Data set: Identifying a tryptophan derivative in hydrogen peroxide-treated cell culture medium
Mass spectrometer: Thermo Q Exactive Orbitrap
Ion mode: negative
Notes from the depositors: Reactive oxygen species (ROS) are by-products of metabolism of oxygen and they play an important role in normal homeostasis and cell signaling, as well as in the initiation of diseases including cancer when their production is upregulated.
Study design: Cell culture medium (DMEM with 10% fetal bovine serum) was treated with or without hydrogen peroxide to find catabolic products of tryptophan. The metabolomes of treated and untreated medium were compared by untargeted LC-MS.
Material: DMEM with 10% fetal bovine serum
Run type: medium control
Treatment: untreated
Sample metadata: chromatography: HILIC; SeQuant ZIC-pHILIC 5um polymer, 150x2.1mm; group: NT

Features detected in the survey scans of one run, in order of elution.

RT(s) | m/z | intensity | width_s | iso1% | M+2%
669 | 304.0710 | 7.8e4 | 10 | - | -
669 | 118.0400 | 7.0e4 | 17 | - | -
669 | 123.0553 | 5.9e4 | 18 | - | -
669 | 108.0192 | 5.2e4 | 9 | - | -
669 | 132.0670 | 5.1e4 | 12 | - | -
669 | 177.0774 | 5.0e4 | 18 | - | -
669 | 202.0728 | 4.6e4 | 22 | - | -
669 | 68.0130 | 4.2e4 | 32 | - | -
669 | 134.0713 | 3.2e4 | 36 | - | -
669 | 184.0141 | 2.8e4 | 12 | - | -
669 | 169.0114 | 2.8e4 | 11 | - | -
669 | 165.0771 | 2.5e4 | 17 | - | -
669 | 310.1399 | 2.4e4 | 8 | - | -
669 | 135.0554 | 2.4e4 | 29 | - | -
671 | 102.0680 | 1.7e5 | 11 | - | -
671 | 230.0409 | 1.0e5 | 12 | - | -
671 | 146.1539 | 1.0e5 | 11 | - | -
671 | 145.9623 | 7.8e4 | 13 | - | -
671 | 127.0503 | 6.9e4 | 14 | - | -
671 | 126.0315 | 6.5e4 | 10 | - | -
671 | 95.9750 | 4.3e4 | 9 | - | -
671 | 462.1616 | 3.7e4 | 7 | - | -
671 | 357.1471 | 2.8e4 | 9 | - | -
671 | 478.1392 | 2.7e4 | 7 | - | -
671 | 292.1284 | 2.5e4 | 7 | - | -
671 | 331.0811 | 2.4e4 | 8 | - | -
671 | 314.1102 | 2.4e4 | 9 | - | -
673 | 431.0917 | 1.8e5 | 9 | - | -
673 | 79.9562 | 1.5e5 | 7 | - | -
673 | 202.0158 | 1.4e5 | 14 | - | -
673 | 182.0348 | 9.1e4 | 14 | - | -
673 | 186.0381 | 6.5e4 | 14 | - | -
673 | 149.0741 | 6.2e4 | 11 | - | -
673 | 237.1242 | 4.7e4 | 33 | - | -
673 | 209.0541 | 3.7e4 | 13 | - | -
673 | 85.0414 | 3.5e4 | 11 | - | -
673 | 225.9989 | 3.5e4 | 15 | - | -
673 | 128.0737 | 2.7e4 | 9 | - | -
673 | 272.0235 | 2.5e4 | 13 | - | -
674 | 297.9727 | 1.9e5 | 8 | - | -
674 | 110.0367 | 7.9e4 | 11 | - | -
674 | 315.0945 | 5.8e4 | 11 | - | -
674 | 137.1035 | 4.5e4 | 128 | - | -
674 | 361.0926 | 4.3e4 | 11 | - | -
674 | 466.1244 | 3.9e4 | 8 | - | -
676 | 125.0057 | 2.1e5 | 9 | - | -
676 | 149.9855 | 7.3e4 | 13 | - | -
676 | 163.9990 | 6.2e4 | 9 | - | -
676 | 195.0293 | 4.9e4 | 9 | - | -
676 | 131.0896 | 2.7e4 | 29 | - | -
677 | 91.0291 | 1.4e5 | 12 | - | -
677 | 146.0243 | 1.1e5 | 6 | - | -
677 | 125.0034 | 1.0e5 | 13 | - | -
677 | 294.0397 | 8.4e4 | 9 | - | -
677 | 201.0528 | 8.3e4 | 12 | - | -
677 | 122.0349 | 7.6e4 | 9 | - | -
677 | 293.0428 | 7.4e4 | 9 | - | -
677 | 167.9963 | 6.8e4 | 13 | - | -
677 | 200.0557 | 6.3e4 | 16 | - | -
677 | 93.0178 | 5.6e4 | 94 | - | -
677 | 341.1090 | 5.3e4 | 12 | - | -
677 | 316.0913 | 4.4e4 | 9 | - | -
677 | 146.0822 | 4.0e4 | 8 | - | -
677 | 93.9719 | 3.9e4 | 8 | - | -
677 | 258.0514 | 2.7e4 | 6 | - | -
677 | 106.0597 | 2.3e4 | 30 | - | -
679 | 123.9815 | 2.5e5 | 14 | - | -
679 | 304.1151 | 1.2e5 | 11 | - | -
679 | 272.0578 | 1.1e5 | 9 | - | -
679 | 166.0171 | 1.0e5 | 11 | - | -
679 | 271.0608 | 7.9e4 | 8 | - | -
679 | 193.0347 | 4.0e4 | 19 | - | -
679 | 306.1093 | 3.1e4 | 8 | - | -
679 | 235.1700 | 2.8e4 | 30 | - | -
679 | 191.0190 | 2.4e4 | 33 | - | -
680 | 186.0250 | 4.3e4 | 8 | - | -
680 | 259.0355 | 3.7e4 | 6 | - | -
680 | 123.2340 | 2.4e4 | 7 | - | -
682 | 305.1122 | 1.5e5 | 13 | - | -
682 | 133.0510 | 1.2e5 | 10 | - | -
682 | 316.0781 | 1.2e5 | 10 | - | -
682 | 146.9448 | 7.6e4 | 5 | - | -
682 | 317.0752 | 7.6e4 | 12 | - | -
682 | 490.1405 | 6.8e4 | 10 | - | -
682 | 294.0962 | 6.8e4 | 12 | - | -
682 | 455.1241 | 6.3e4 | 8 | - | -
682 | 187.0222 | 4.2e4 | 13 | - | -
682 | 628.5156 | 3.8e4 | 15 | - | -
682 | 103.0328 | 3.7e4 | 13 | - | -
682 | 233.1544 | 3.6e4 | 66 | - | -
682 | 129.0043 | 3.2e4 | 12 | - | -
682 | 105.0650 | 2.6e4 | 16 | - | -
682 | 157.1309 | 2.6e4 | 16 | - | -
682 | 152.0247 | 2.4e4 | 10 | - | -
683 | 477.1627 | 2.1e5 | 8 | - | -
683 | 134.0481 | 1.7e5 | 13 | - | -
683 | 478.1591 | 1.5e5 | 7 | - | -
683 | 660.2300 | 1.0e5 | 8 | 54 | -
683 | 512.1787 | 9.6e4 | 8 | - | -
683 | 150.0581 | 9.2e4 | 12 | - | -
683 | 476.1657 | 9.1e4 | 7 | - | -
683 | 469.1269 | 8.0e4 | 8 | - | -
683 | 106.0683 | 6.6e4 | 13 | - | -
683 | 334.1289 | 6.6e4 | 8 | - | -
683 | 202.9998 | 5.8e4 | 13 | - | -
683 | 315.0811 | 5.2e4 | 11 | - | -
683 | 247.0933 | 4.9e4 | 12 | - | -
683 | 295.0933 | 4.6e4 | 8 | - | -
683 | 248.0904 | 4.6e4 | 15 | - | -
683 | 202.0028 | 4.5e4 | 12 | - | -
683 | 905.0653 | 3.7e4 | 26 | - | -
683 | 186.9990 | 3.7e4 | 16 | - | -
683 | 408.0868 | 3.6e4 | 10 | - | -
683 | 461.7684 | 3.1e4 | 18 | - | -
683 | 97.6348 | 2.8e4 | 7 | - | -
683 | 78.2940 | 2.7e4 | 18 | - | -
683 | 100.5643 | 2.5e4 | 13 | - | -
683 | 133.8867 | 2.4e4 | 27 | - | -
685 | 96.9857 | 2.2e5 | 13 | - | -
685 | 244.1288 | 2.0e5 | 13 | - | -
685 | 107.0654 | 1.5e5 | 13 | - | -
685 | 151.0554 | 1.3e5 | 13 | - | -
685 | 335.1260 | 1.3e5 | 12 | - | -
685 | 352.0913 | 1.3e5 | 11 | - | -
685 | 513.1754 | 1.0e5 | 10 | - | -
685 | 351.0942 | 9.5e4 | 10 | - | -
685 | 245.0562 | 8.4e4 | 14 | - | -
685 | 131.0452 | 6.6e4 | 11 | - | -
685 | 294.0515 | 6.0e4 | 10 | - | -
685 | 200.0687 | 5.6e4 | 13 | - | -
685 | 114.0550 | 4.7e4 | 14 | - | -
685 | 337.1288 | 4.1e4 | 19 | - | -
685 | 659.2330 | 4.0e4 | 8 | - | -
685 | 241.9299 | 3.5e4 | 11 | - | -
685 | 100.0393 | 3.3e4 | 114 | - | -
685 | 246.2155 | 3.2e4 | 13 | - | -
685 | 279.3448 | 3.0e4 | 26 | - | -
685 | 115.4429 | 2.8e4 | 21 | - | -
685 | 266.0284 | 2.7e4 | 12 | - | -
685 | 512.1915 | 2.6e4 | 11 | - | -
685 | 88.3869 | 2.6e4 | 13 | - | -
687 | 228.0639 | 2.2e5 | 14 | - | -
687 | 243.0750 | 1.9e5 | 14 | - | -
687 | 226.0483 | 1.3e5 | 14 | - | -
687 | 220.0321 | 1.1e5 | 13 | - | -
687 | 278.0466 | 1.1e5 | 13 | - | -
687 | 696.2431 | 8.5e4 | 10 | 29 | -
687 | 132.0422 | 7.3e4 | 13 | - | -
687 | 695.2464 | 5.8e4 | 8 | - | -
687 | 610.1926 | 5.0e4 | 10 | - | -
687 | 238.0160 | 4.6e4 | 12 | - | -
687 | 534.1612 | 4.3e4 | 7 | - | -
687 | 166.0266 | 3.4e4 | 10 | - | -
687 | 353.5439 | 3.3e4 | 21 | - | -
687 | 272.0902 | 3.2e4 | 7 | - | -
687 | 123.0089 | 2.4e4 | 11 | - | -
689 | 96.9860 | 1.9e5 | 22 | - | -
689 | 125.8980 | 1.7e5 | 38 | - | -
689 | 123.9921 | 1.5e5 | 14 | - | -
689 | 114.9352 | 1.4e5 | 226 | - | -
689 | 98.9727 | 1.3e5 | 15 | - | -
689 | 180.9512 | 1.1e5 | 19 | - | -
689 | 449.1078 | 8.7e4 | 12 | - | -
689 | 461.1136 | 7.0e4 | 12 | - | -
689 | 306.0514 | 5.3e4 | 11 | - | -
689 | 183.0551 | 4.6e4 | 14 | - | -
689 | 154.0264 | 4.3e4 | 10 | - | -
689 | 78.9708 | 4.2e4 | 12 | - | -
689 | 124.9999 | 3.4e4 | 17 | - | -
689 | 143.0340 | 3.0e4 | 17 | - | -
689 | 535.1574 | 2.5e4 | 10 | - | -
689 | 284.0391 | 2.4e4 | 11 | - | -
690 | 125.8992 | 2.4e5 | 40 | - | -
690 | 84.0080 | 2.1e5 | 112 | - | -
690 | 96.9508 | 1.8e5 | 6 | - | -
690 | 243.9886 | 1.6e5 | 19 | - | -
690 | 127.8963 | 9.6e4 | 38 | - | -
690 | 182.0127 | 9.5e4 | 18 | - | -
690 | 130.0499 | 8.4e4 | 16 | - | -
690 | 266.0412 | 5.8e4 | 14 | - | -
690 | 131.0469 | 5.5e4 | 11 | - | -
690 | 78.9705 | 4.5e4 | 18 | - | -
690 | 136.8621 | 4.4e4 | 6 | - | -
690 | 78.9450 | 4.2e4 | 20 | - | -
690 | 80.0107 | 4.2e4 | 35 | - | -
690 | 212.8342 | 3.4e4 | 17 | - | -
690 | 328.0418 | 3.3e4 | 12 | - | -
690 | 731.2584 | 3.0e4 | 11 | - | -
690 | 242.0797 | 3.0e4 | 17 | - | -
692 | 116.0706 | 2.4e5 | 142 | - | -
692 | 244.1274 | 2.2e5 | 16 | - | -
692 | 118.9505 | 7.0e4 | 15 | - | -
692 | 136.9484 | 3.7e4 | 8 | - | -
692 | 214.8324 | 3.1e4 | 20 | - | -
692 | 443.1027 | 3.1e4 | 11 | - | -
692 | 89.0383 | 2.7e4 | 17 | - | -
692 | 223.7980 | 2.5e4 | 12 | - | -
693 | 559.0624 | 1.3e5 | 13 | - | -
693 | 133.0538 | 1.0e5 | 5 | - | -
693 | 272.0541 | 9.8e4 | 15 | - | -
